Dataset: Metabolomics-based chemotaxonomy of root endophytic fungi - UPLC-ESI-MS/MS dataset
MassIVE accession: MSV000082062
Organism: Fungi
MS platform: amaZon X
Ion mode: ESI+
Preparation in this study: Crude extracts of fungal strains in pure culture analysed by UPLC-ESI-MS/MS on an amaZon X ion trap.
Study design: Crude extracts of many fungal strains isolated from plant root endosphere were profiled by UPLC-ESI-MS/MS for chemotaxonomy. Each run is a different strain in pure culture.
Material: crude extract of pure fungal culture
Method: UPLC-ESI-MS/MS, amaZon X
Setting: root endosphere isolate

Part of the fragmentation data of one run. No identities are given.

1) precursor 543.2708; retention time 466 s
m/z (Th),abundance
175.0544,172
202.9874,263
244.9983,999
246.0111,146
247.0701,40
272.9740,46
296.9742,266
299.0169,785
300.0000,112
469.0196,175
470.0261,106
470.9956,54
481.0146,102
497.0727,196
498.0244,198
499.0520,215
501.0052,66
506.9994,347
508.0743,114
509.0324,56
515.0392,369
516.0583,98
517.0127,44
523.0870,40
524.0057,79
525.0338,999
526.0192,286
527.0156,507

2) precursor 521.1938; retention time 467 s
m/z (Th),abundance
150.9791,26
235.0563,105
247.0452,202
275.0339,318
276.0050,40
286.9986,75
301.0773,20
310.9930,23
313.0766,21
431.0985,39
433.1480,40
457.1142,83
458.1007,32
459.1079,102
460.0709,56
461.1269,55
475.0532,24
477.0734,62
483.0754,23
491.0763,58
492.0440,33
501.1050,131
502.0917,148
503.0714,999
504.0574,335
505.0666,46

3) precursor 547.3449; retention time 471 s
m/z (Th),abundance
242.9500,33
273.0431,83
274.0840,24
445.0834,315
446.1077,110
471.0445,722
472.0508,203
473.0574,21
485.1314,23
501.0990,54
502.0466,28
503.1145,26
511.0663,23
529.0593,999
530.0310,348
530.9977,99

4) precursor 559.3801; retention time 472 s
m/z (Th),abundance
243.0511,106
247.0288,123
272.9781,100
281.0396,232
294.0640,97
306.9885,269
309.0677,999
310.0489,144
313.0665,134
469.1095,95
471.1222,92
487.0927,103
497.0839,196
499.0262,119
513.0518,299
514.0568,111
515.0496,653
516.0763,233
517.0472,178
523.0592,148
524.0023,95
525.0013,91
531.0795,378
531.9990,138
539.9934,158
541.0075,903
542.0378,520
543.0006,921

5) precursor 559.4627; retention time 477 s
m/z (Th),abundance
243.0403,73
245.0252,34
247.0249,143
270.0981,27
271.0303,75
273.0892,44
281.0791,149
282.0241,39
294.0419,34
309.0321,999
310.0114,201
313.0262,79
339.0280,36
469.0740,32
485.0872,48
487.0863,92
495.0126,67
497.0153,45
513.0466,155
514.0565,61
515.0701,411
516.0464,105
517.0922,31
523.0167,58
531.0569,46
541.0608,356
542.0510,189
543.1069,88

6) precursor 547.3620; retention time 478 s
m/z (Th),abundance
273.0624,37
325.0093,30
415.0724,114
416.0998,40
439.0351,31
443.0718,166
444.0677,77
445.0779,124
446.1143,36
455.0845,34
457.0722,35
459.0673,34
460.0959,29
461.0348,999
462.0263,252
463.0275,58
466.0148,38
473.0947,42
483.0293,135
484.0015,47
487.0851,47
501.0285,288
502.0202,92
503.0009,24
510.9788,32
519.0970,36
529.0092,72
531.0746,36

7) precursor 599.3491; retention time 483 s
m/z (Th),abundance
201.1469,28
264.9879,25
293.0515,59
294.0270,32
308.1014,20
308.8354,23
309.1154,30
310.9283,21
335.0303,23
369.1474,25
462.9966,46
468.2896,28
493.1291,40
511.1757,21
535.1154,20
537.1616,41
538.1700,34
539.3448,25
555.0721,99
556.2247,29
563.1473,74
564.2027,20
571.1443,51
578.9054,36
580.1339,109
581.0815,999
582.0292,219
582.9872,56

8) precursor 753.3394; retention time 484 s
m/z (Th),abundance
235.0194,38
397.0925,68
423.0361,80
465.0096,37
507.0375,999
508.0211,215
509.0494,29
519.0151,179
520.0126,51
733.0480,23
734.0808,23
735.0941,32

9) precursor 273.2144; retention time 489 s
m/z (Th),abundance
161.0795,27
189.0528,125
197.0657,262
197.8657,78
213.0563,231
214.0682,726
217.1155,267
224.9263,43
226.9836,418
229.0312,370
229.9948,78
230.1421,21
231.0217,160
240.9507,518
243.0848,86
249.9278,277
255.0476,999
257.9484,624

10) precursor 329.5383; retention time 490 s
m/z (Th),abundance
133.0969,52
141.0505,47
145.1248,78
147.0895,100
185.0655,62
187.1580,186
189.1533,125
199.1372,53
201.1403,127
203.0970,59
209.0652,47
211.1517,47
221.1413,74
237.1352,119
247.1311,107
251.1381,105
253.1393,59
255.1184,136
265.1871,62
269.1251,61
273.1322,219
275.1478,70
283.1704,74
287.1470,61
293.1740,440
294.1679,93
311.1492,999
312.1498,181

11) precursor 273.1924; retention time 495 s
m/z (Th),abundance
147.0842,174
174.0218,156
174.9290,305
196.9616,448
199.0205,126
210.9899,89
213.0204,75
213.9665,274
214.0975,92
215.1783,69
215.9907,70
217.0528,95
218.0845,92
225.2093,259
227.0054,214
227.9075,145
229.1423,204
229.8656,73
231.0730,251
239.9162,197
240.9836,410
241.8761,392
242.9263,62
245.1084,168
254.3031,143
255.0929,999
255.9617,345
257.9775,468

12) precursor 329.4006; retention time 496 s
m/z (Th),abundance
105.1419,82
109.1397,53
119.0676,55
123.0518,58
145.1092,109
147.1322,194
185.0299,89
187.1166,125
189.1268,144
195.1109,52
199.0713,70
201.1743,150
203.0948,66
221.0527,51
235.0952,79
237.1034,65
247.0915,203
251.1546,109
255.0751,80
269.0259,71
273.0443,174
273.2330,67
275.0894,59
287.1257,58
293.1285,530
294.1320,103
311.1224,999
312.1335,256

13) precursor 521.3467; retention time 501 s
m/z (Th),abundance
191.0665,48
233.0453,363
234.0636,47
461.0410,115
462.0229,28
502.1054,28
503.0463,999
504.0334,298
505.0761,47

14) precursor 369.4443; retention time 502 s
m/z (Th),abundance
162.9645,71
229.1029,999
230.1031,191
231.1355,80
272.9632,24
341.1523,112
342.1448,29
344.9631,34
350.1205,46
351.1191,59
352.0429,67
353.0910,25
358.6742,23
365.3188,23

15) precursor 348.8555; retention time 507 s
m/z (Th),abundance
161.1139,43
163.1253,45
185.1130,47
187.1458,65
189.1505,69
191.1972,47
197.1374,39
199.0628,45
203.1051,143
211.0455,83
213.1195,42
215.1033,45
221.0831,258
223.0554,40
231.1143,68
239.1650,49
251.1155,106
253.1712,48
277.0955,65
295.1770,217
296.2089,41
303.1607,42
311.1658,58
313.1974,314
314.2066,37
329.1783,999
330.2380,225
331.2084,277

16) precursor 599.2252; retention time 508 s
m/z (Th),abundance
201.1173,47
273.2043,66
279.0220,51
310.9499,52
469.1706,60
511.1793,67
525.0737,48
537.1433,132
541.1380,47
553.0496,69
555.2432,163
556.1698,68
560.9990,54
563.0743,117
564.0282,67
565.0520,99
566.9910,508
567.9755,154
570.9548,56
571.1409,57
579.1819,83
580.1213,89
580.2899,78
581.0706,999
581.9989,199
582.2170,65
582.8672,58
583.1047,60

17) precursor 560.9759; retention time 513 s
m/z (Th),abundance
245.0117,111
273.0266,328
284.9948,99
313.0317,69
325.0114,61
471.0707,143
472.1182,68
475.0053,59
481.0448,409
482.0477,152
483.0763,73
487.0780,155
489.1111,168
497.0618,564
498.0793,256
499.0407,634
500.0706,241
500.9672,84
515.0438,438
516.0471,165
517.0657,95
525.0179,430
526.0393,154
531.0573,261
541.0299,256
542.9939,999
543.9872,340
545.0512,101

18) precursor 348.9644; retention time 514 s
m/z (Th),abundance
221.0755,70
251.1200,24
311.1810,31
313.1725,35
329.1638,999
330.1510,285
331.2032,127
332.2128,22

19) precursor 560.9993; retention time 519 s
m/z (Th),abundance
273.0106,115
313.0588,84
322.0900,78
469.1298,76
471.0718,120
481.0316,185
482.1131,80
487.0895,328
488.0608,128
489.0755,448
490.1141,161
497.0666,492
498.0507,172
499.1029,411
500.1047,136
501.0898,89
515.1041,999
516.0812,284
517.0886,230
525.0455,250
526.0005,100
531.0364,892
532.0298,313
541.1080,320
542.0408,165
543.0376,989
544.0109,277
545.0090,155

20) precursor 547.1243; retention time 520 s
m/z (Th),abundance
231.0134,88
242.9883,32
257.0173,28
271.0022,50
273.0170,185
274.0422,33
461.0511,26
483.0774,46
485.0970,60
486.0767,21
501.0650,85
502.1074,28
503.0688,405
504.0865,81
511.0448,38
527.1095,56
528.0688,25
529.0392,999
530.0228,304
531.0497,39

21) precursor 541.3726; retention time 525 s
m/z (Th),abundance
443.0700,46
470.0023,61
471.0420,45
485.0598,261
486.0521,92
490.9853,30
498.0648,92
498.9933,999
499.9905,289
501.0100,44
513.0145,923
513.9995,256
515.0317,43
522.9617,24
525.9349,125
526.9260,47

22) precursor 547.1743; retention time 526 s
m/z (Th),abundance
231.0243,46
243.0619,21
256.9422,29
270.9792,32
273.0114,138
415.1337,52
457.0832,21
461.0990,31
483.0978,65
484.0858,31
485.1185,51
501.0202,72
503.0747,306
504.0766,50
510.9653,24
514.0056,27
528.0714,42
529.0228,999
530.0254,208

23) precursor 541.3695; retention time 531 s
m/z (Th),abundance
462.9269,25
470.0468,37
471.0699,46
485.0417,240
486.0180,82
490.9247,22
497.0852,39
498.0517,97
499.0236,999
500.0276,261
500.9904,66
508.9530,59
509.9852,25
513.0157,805
514.0170,244
515.0129,88
522.9682,73
524.0248,93
525.0118,242
525.9492,130
527.0266,43

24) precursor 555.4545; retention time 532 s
m/z (Th),abundance
226.9593,118
272.9786,190
359.1780,153
375.4285,117
376.2741,117
379.2060,130
405.0790,197
465.0510,118
467.2050,239
468.0801,192
485.0665,141
494.8805,126
495.9735,125
509.0418,133
511.1811,999
512.1901,214
513.0599,202
514.5228,149
527.0660,152
528.0988,188
529.0706,311
536.0632,359
537.0597,440
537.2072,195
538.1140,171
538.2750,125
539.0679,813
545.5703,258

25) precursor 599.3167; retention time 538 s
m/z (Th),abundance
177.1931,66
249.1769,63
273.0128,131
309.1695,294
310.1470,104
310.9330,98
469.0375,137
497.1024,66
511.2003,101
525.1157,71
537.2916,111
539.1906,67
543.1570,96
553.0325,256
554.0839,62
554.8678,61
555.2189,486
556.1575,84
563.1488,171
564.1396,101
571.1978,189
572.0534,94
580.1697,319
581.0166,999
581.9347,289
582.8683,162
583.1116,93
597.2947,59

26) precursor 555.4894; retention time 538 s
m/z (Th),abundance
276.9807,115
397.1977,240
423.1677,175
449.1547,128
467.0677,230
476.8689,165
477.2766,117
493.2043,253
495.0350,298
497.8827,124
509.0145,145
510.1455,227
511.1664,782
513.0304,147
519.1356,297
523.0284,189
523.9672,158
524.1443,118
527.0894,390
528.0652,170
529.0721,116
532.1786,120
533.1198,144
536.2063,880
537.0120,999
537.9963,489
538.9954,361
547.7426,116

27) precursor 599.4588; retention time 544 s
m/z (Th),abundance
273.0601,63
291.1389,56
292.8976,103
305.1072,54
310.9748,196
332.1682,56
385.1157,53
395.0179,93
405.0828,94
423.1761,64
466.0845,54
468.1494,67
469.0872,141
493.2348,93
511.1324,55
537.2213,98
545.1389,70
552.7224,68
553.1193,326
554.0374,198
555.2431,320
557.0554,51
563.0963,143
571.1426,126
579.0983,80
580.1265,272
581.0480,999
582.1166,377

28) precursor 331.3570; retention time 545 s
m/z (Th),abundance
121.1264,52
147.0634,32
185.0247,49
189.1406,152
190.1265,37
191.1292,195
199.0462,38
202.9875,45
213.2647,30
217.0318,31
221.1226,131
223.1075,43
225.0226,44
239.1422,59
249.1692,40
253.1677,81
257.1088,55
267.2279,64
271.1997,31
273.1333,35
275.0986,98
277.1680,106
278.1130,35
293.1204,38
295.1682,665
296.1614,158
313.1344,999
314.1830,298

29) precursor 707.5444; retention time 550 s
m/z (Th),abundance
506.0992,49
524.1056,162
525.1034,56
671.1379,156
672.0953,83
688.1140,38
689.1435,999
690.1136,423
691.0999,145

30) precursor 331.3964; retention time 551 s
m/z (Th),abundance
135.1066,50
173.0874,57
185.1576,65
187.1162,113
189.1896,129
191.0492,96
199.0536,73
201.1438,116
203.1375,98
207.0982,63
215.1994,55
221.0795,73
223.0272,57
235.1107,55
255.0336,84
267.1016,72
268.3339,93
271.0414,65
273.0900,100
277.1429,80
285.1122,57
287.1100,104
293.1334,191
294.1294,93
295.1759,517
311.2021,391
312.1961,284
313.1275,999
